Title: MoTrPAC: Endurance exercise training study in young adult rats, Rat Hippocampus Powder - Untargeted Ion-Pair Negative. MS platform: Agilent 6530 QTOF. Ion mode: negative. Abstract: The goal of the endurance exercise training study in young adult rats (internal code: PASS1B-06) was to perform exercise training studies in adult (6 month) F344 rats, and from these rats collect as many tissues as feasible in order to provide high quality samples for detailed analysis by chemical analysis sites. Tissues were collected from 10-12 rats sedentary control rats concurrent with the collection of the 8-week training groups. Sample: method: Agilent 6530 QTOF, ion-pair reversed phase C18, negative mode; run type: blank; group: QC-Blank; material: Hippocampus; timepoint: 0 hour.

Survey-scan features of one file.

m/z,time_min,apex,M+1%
494.937,3.20,8.6e2,-
696.982,3.20,8.5e2,-
808.842,3.20,8.2e2,-
631.874,3.20,8.0e2,-
845.893,3.20,6.7e2,-
694.917,3.21,1.1e3,-
711.924,3.21,1.1e3,-
517.962,3.21,9.7e2,-
771.906,3.21,8.5e2,-
791.909,3.21,6.0e2,-
562.980,3.23,1.3e3,-
772.909,3.23,1.3e3,-
532.915,3.23,9.3e2,-
534.924,3.23,8.8e2,-
636.870,3.23,8.2e2,-
776.915,3.23,8.0e2,-
732.853,3.23,7.5e2,-
726.935,3.23,6.0e2,-
236.971,3.25,8.4e2,-
587.937,3.25,8.0e2,-
718.915,3.25,7.9e2,-
738.953,3.25,7.0e2,-
698.937,3.26,1.2e3,-
518.953,3.26,1.0e3,-
612.909,3.26,9.7e2,-
614.920,3.28,1.1e3,-
814.926,3.28,9.1e2,-
416.979,3.28,7.2e2,-
770.907,3.28,6.8e2,-
689.901,3.30,8.7e2,-
118.925,3.30,8.2e2,-
792.871,3.30,7.7e2,-
798.889,3.30,6.6e2,-
531.917,3.30,6.6e2,-
530.928,3.30,5.9e2,-
545.012,3.31,9.8e2,-
650.921,3.31,9.1e2,-
729.905,3.33,8.7e2,-
792.884,3.33,6.1e2,-
593.952,3.35,1.3e3,-
